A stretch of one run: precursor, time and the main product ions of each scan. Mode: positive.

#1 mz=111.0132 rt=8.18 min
78.9911=90;87.9949=229;91.9298=80;92.9959=135;97.0016=999;97.9988=420;106.0081=642;109.0065=232;111.0133=253

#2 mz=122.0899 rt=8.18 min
83.0552=51;105.0631=999;122.0894=186

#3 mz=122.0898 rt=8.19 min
79.0467=90;89.0029=69;105.0623=999;106.0667=167;107.0535=73;122.0923=324

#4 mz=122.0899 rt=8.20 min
83.0524=166;95.0584=105;98.0008=121;103.0476=93;105.0275=67;105.0638=999;106.0666=243;115.1301=57;122.0866=140

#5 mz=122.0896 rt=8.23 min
79.0445=52;105.0611=999;107.0649=45;122.0903=447

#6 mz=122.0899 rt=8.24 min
79.0446=86;88.9870=63;103.0444=114;105.0628=999;106.0644=51;122.0873=149

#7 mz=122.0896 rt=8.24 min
105.0396=54;105.0629=999;122.0897=518

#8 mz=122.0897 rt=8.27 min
105.0616=999;106.0646=52;122.0872=124

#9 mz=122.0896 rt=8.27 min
79.0446=170;82.0566=63;105.0622=999;106.0671=49;122.0908=226

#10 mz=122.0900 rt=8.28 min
103.0474=87;105.0629=999;106.0664=47;122.0895=235

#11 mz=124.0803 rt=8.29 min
106.0654=142;124.0798=999

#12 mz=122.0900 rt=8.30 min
105.0625=999;106.0685=125;122.0898=471

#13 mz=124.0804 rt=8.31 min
79.0426=36;83.0527=65;106.0625=85;124.0802=999

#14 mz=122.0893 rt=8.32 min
83.0490=67;103.0482=57;105.0623=999;122.0931=179

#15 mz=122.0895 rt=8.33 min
79.0555=88;100.0075=46;105.0627=999;106.0629=148;122.0892=196

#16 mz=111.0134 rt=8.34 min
87.9960=548;97.0062=278;97.9993=381;101.0009=409;106.0055=999;107.0052=153;109.0104=236

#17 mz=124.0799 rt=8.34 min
105.0612=62;106.0680=271;112.0321=44;124.0814=999

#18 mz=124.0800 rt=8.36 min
105.0626=37;106.0639=150;124.0803=999

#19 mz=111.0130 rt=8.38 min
78.9901=178;79.9931=75;87.9970=381;88.9917=133;97.0024=999;98.0019=180;98.9996=75;100.0019=56;102.9463=75;106.0048=190;107.0051=126;109.0693=56

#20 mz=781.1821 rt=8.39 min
91.0483=29;225.0512=26;227.0383=41;268.9931=36;285.0054=33;286.0009=42;299.0562=27;300.0581=68;301.0609=46;356.0762=34;357.0630=43;359.0353=37;371.1029=77;372.1008=47;373.0989=46;430.0866=51;446.1148=27;781.1822=999

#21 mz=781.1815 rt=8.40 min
223.0624=37;224.0581=27;225.0542=41;266.9937=25;285.0045=23;287.0035=20;299.0625=54;300.0609=29;301.0569=41;355.0669=27;356.0673=32;357.0693=22;371.0950=63;372.0952=54;373.0930=60;430.0905=21;447.1158=23;781.1814=999

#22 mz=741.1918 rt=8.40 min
149.0379=225;167.0498=473;225.0391=338;239.0917=466;281.0506=171;299.0582=999;300.0578=375;301.0579=143;342.9898=175;344.9730=224;355.0647=566;359.0267=596;360.0183=123;361.0259=130;415.0339=359;429.0857=449;430.0822=162;503.1017=123

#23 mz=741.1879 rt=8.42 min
149.0399=306;150.0361=115;167.0499=271;169.0494=118;225.0413=217;239.0917=172;268.9713=118;281.0511=132;285.0054=109;299.0594=999;300.0597=486;301.0621=113;355.0779=193;359.0221=344;360.0285=113;415.0338=132;429.0867=270;430.0779=126

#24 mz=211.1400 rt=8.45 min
86.0900=129;97.9853=45;98.0489=66;109.0984=55;114.0821=53;121.0905=39;125.0470=39;128.1264=64;135.1106=33;137.0708=43;137.0872=39;150.9983=80;154.0665=33;155.1421=47;168.1551=55;169.1364=21;194.1144=39;211.1382=999

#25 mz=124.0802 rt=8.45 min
105.0611=57;106.0635=73;124.0801=999

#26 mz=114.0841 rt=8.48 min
74.9312=50;80.9951=70;90.9918=93;97.0789=96;114.0830=999

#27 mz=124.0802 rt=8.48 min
105.0593=100;106.0655=70;124.0808=999

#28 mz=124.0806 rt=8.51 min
106.0652=168;124.0801=999

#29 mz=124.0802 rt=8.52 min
83.0510=142;106.0689=127;124.0808=999

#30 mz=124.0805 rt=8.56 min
83.0501=108;106.0661=284;107.0510=43;124.0793=999

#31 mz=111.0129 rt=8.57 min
78.9916=88;87.9972=169;97.0025=999;97.9929=85;102.9461=85;106.0072=505;107.0062=230;109.0106=106

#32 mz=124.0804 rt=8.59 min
78.0238=75;80.0644=52;81.0473=91;83.0503=150;94.0404=78;106.0651=127;110.0546=75;115.9615=78;124.0823=999

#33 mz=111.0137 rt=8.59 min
78.9909=72;83.9870=57;87.9958=312;88.9921=284;97.0017=999;98.0012=63;101.0017=104;106.0065=154;107.0081=60;109.1472=123

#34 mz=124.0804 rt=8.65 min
84.0337=53;106.0649=162;108.0202=31;124.0807=999

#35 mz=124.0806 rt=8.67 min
83.0569=47;106.0685=102;107.0517=43;124.0797=999

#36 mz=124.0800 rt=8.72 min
79.0496=22;83.0513=38;106.0665=127;124.0796=999

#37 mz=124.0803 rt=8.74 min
83.0594=43;124.0794=999

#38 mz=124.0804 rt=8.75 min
84.0457=45;98.0505=35;106.0671=164;108.0390=51;124.0799=999

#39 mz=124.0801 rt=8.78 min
105.0722=78;106.0636=31;124.0802=999

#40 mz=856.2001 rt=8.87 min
124.0828=199;190.9011=156;224.0630=349;225.0424=204;267.1015=161;269.2470=156;285.0050=210;287.0044=156;299.0568=360;301.0585=204;355.0636=478;356.0758=295;357.0621=236;359.0252=236;371.0929=484;373.0961=564;447.1142=279;856.2001=999

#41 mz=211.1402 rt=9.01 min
84.0351=77;86.0917=148;87.0738=61;97.0940=64;98.0505=100;105.0648=67;114.0849=96;138.1187=132;139.1275=103;154.0714=84;168.1470=71;170.0905=61;183.1489=228;211.1414=999

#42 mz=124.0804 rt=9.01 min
78.0332=26;106.0641=86;124.0801=999

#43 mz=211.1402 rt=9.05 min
84.0240=49;86.0877=63;114.0824=36;123.0707=38;126.0955=40;135.1093=34;137.0893=32;138.1203=34;154.0670=31;158.0291=31;176.1455=32;185.0996=65;194.1112=38;211.1396=999

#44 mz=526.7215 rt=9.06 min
113.0469=70;166.0633=98;184.8834=84;190.9006=999;191.8990=73;206.9062=84;208.9075=238;286.7964=66;301.0527=73;322.9698=87;327.2008=80;331.0934=70;336.0378=101;342.7613=70;359.0823=91;473.2888=63;523.4131=91;523.5732=84

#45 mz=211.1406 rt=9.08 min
86.0711=61;86.0917=111;98.0496=93;127.0795=67;138.1153=53;150.1282=61;153.1600=61;164.0545=58;170.1917=91;183.1480=134;211.1408=999

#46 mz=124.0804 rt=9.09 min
83.0495=41;106.0670=151;122.0882=45;124.0798=999

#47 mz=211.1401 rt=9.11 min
86.0894=149;87.0847=54;98.0522=49;99.0559=63;135.1150=44;136.1216=75;142.9807=89;194.1166=56;211.1408=999

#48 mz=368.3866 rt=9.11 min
88.0701=45;95.0771=65;162.9030=45;181.0671=61;186.1786=50;195.0816=36;203.0466=47;208.1159=29;252.8669=56;278.0975=74;366.1401=45;366.3685=97;368.3861=999

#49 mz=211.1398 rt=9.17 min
86.0866=215;98.0496=115;99.0548=52;114.0878=37;123.0268=52;123.0694=43;127.0818=93;152.1165=52;154.0711=30;168.0732=91;183.1448=54;211.1423=999

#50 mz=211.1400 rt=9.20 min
86.0894=122;98.0348=86;98.0561=72;126.0738=113;138.1222=86;155.0779=104;156.0768=95;167.1350=90;182.0745=77;211.1395=999

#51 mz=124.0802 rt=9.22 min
106.0659=140;124.0799=999

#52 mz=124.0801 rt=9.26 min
83.0468=42;87.9445=65;106.0651=166;108.0389=27;124.0795=999

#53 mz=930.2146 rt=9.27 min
223.0550=222;225.0397=252;226.0381=183;239.0965=198;287.0043=171;299.0555=289;300.0570=173;301.0556=283;355.0669=447;356.0676=192;357.0693=198;359.0249=199;361.0279=177;371.0972=386;372.1006=281;429.0937=263;447.1206=265;930.2214=999

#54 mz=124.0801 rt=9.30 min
106.0660=70;115.9551=37;124.0805=999

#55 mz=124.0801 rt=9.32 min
100.9323=34;106.0645=88;124.0800=999

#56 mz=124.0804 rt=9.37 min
106.0631=100;124.0804=999

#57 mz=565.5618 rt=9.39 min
281.2917=344;282.2749=703;283.2785=185;299.3027=576;300.2982=90;309.3228=229;310.3076=948;311.3099=269;327.3347=490;328.3409=167;565.5592=999

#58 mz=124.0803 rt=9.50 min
82.0555=30;83.0524=92;106.0698=47;106.8901=31;110.9361=22;124.0797=999

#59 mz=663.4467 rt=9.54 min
147.1120=122;152.0567=67;251.0431=353;327.0758=707;328.0783=64;383.1385=599;384.1391=148;439.1967=908;440.2031=404;441.2082=66;495.2616=944;496.2583=279;551.3194=339;552.3262=168;607.3928=999;608.3992=255;661.4375=87;663.4504=685

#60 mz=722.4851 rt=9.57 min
251.0395=124;327.0721=194;328.0724=69;336.2462=42;383.1365=111;384.1405=49;439.2037=260;440.1974=45;495.2621=624;496.2668=112;551.3215=72;607.3926=213;608.3848=55;663.4460=638;664.4467=280;665.4541=119;685.4313=999;686.4322=287

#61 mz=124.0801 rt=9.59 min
105.0621=53;106.0652=124;124.0808=999

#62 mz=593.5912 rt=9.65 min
309.3236=350;310.3074=999;311.3135=190;327.3337=438;327.3769=51;328.3433=130;593.5943=510

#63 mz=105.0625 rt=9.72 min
79.0481=68;103.0467=76;105.0619=999

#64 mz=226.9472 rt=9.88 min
80.9393=62;90.9681=999;102.9483=43;107.9580=49;124.0673=79;128.1355=46;143.9505=95;150.9485=49;157.0961=57;158.9584=301;167.1367=54;175.1440=49;181.0888=152;184.2032=60;185.1218=49;186.9786=65;211.1278=81

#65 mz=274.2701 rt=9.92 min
80.9380=49;86.0512=45;88.0690=101;106.0801=56;107.9584=49;133.9263=29;148.0716=43;164.0746=47;182.1116=41;186.1876=49;230.2465=64;255.2456=64;274.2736=999

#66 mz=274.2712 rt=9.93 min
88.0672=67;90.9685=71;106.0867=103;134.9992=119;138.8986=48;212.2327=55;229.0956=71;231.1481=67;256.2777=67;274.2694=999

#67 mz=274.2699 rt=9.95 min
88.0720=62;90.9694=77;144.0569=34;150.9475=62;212.2326=30;231.1304=92;233.1654=62;256.2479=47;272.1466=38;274.2717=999

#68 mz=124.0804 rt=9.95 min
83.0363=8;83.0506=10;96.0742=9;124.0806=999

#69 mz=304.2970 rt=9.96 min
80.9388=80;85.0954=75;91.0462=386;184.8860=46;185.1634=58;212.2297=281;225.0761=53;249.0444=68;302.2908=75;302.3080=126;304.2976=999

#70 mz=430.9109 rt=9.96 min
90.9671=323;98.9138=79;156.9920=76;158.9578=317;175.0147=53;184.8848=59;205.1025=56;226.9436=999;227.9391=51;228.1050=56;229.0547=59;250.0416=42;267.9592=81;269.9486=53;289.0421=53;305.0491=48;428.2427=101;428.2932=59

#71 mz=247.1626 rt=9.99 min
107.9598=47;123.8576=40;124.0799=999;125.0843=143;148.0837=128;149.0688=94;165.1152=45;189.1097=49;200.9705=52;202.8665=40;206.1310=112;212.2288=49;229.1321=65;247.1598=114

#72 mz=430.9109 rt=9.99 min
90.9676=510;145.0664=44;158.9599=226;182.8968=42;184.8852=97;226.9478=999;227.9484=181;240.0700=48;252.8711=54;320.8555=48;429.1382=50

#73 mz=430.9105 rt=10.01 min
90.9676=631;91.9719=42;158.9584=332;226.9477=999;429.2839=66

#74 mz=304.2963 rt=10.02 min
90.9687=23;91.0464=149;106.0812=23;118.0487=26;157.0428=18;162.0768=12;169.9873=32;212.2350=97;239.1033=23;245.1601=21;247.1189=15;247.2316=18;302.2974=62;304.2958=999

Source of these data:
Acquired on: maXis
Run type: blank
Method: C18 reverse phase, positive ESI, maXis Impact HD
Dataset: HMP cultures full set
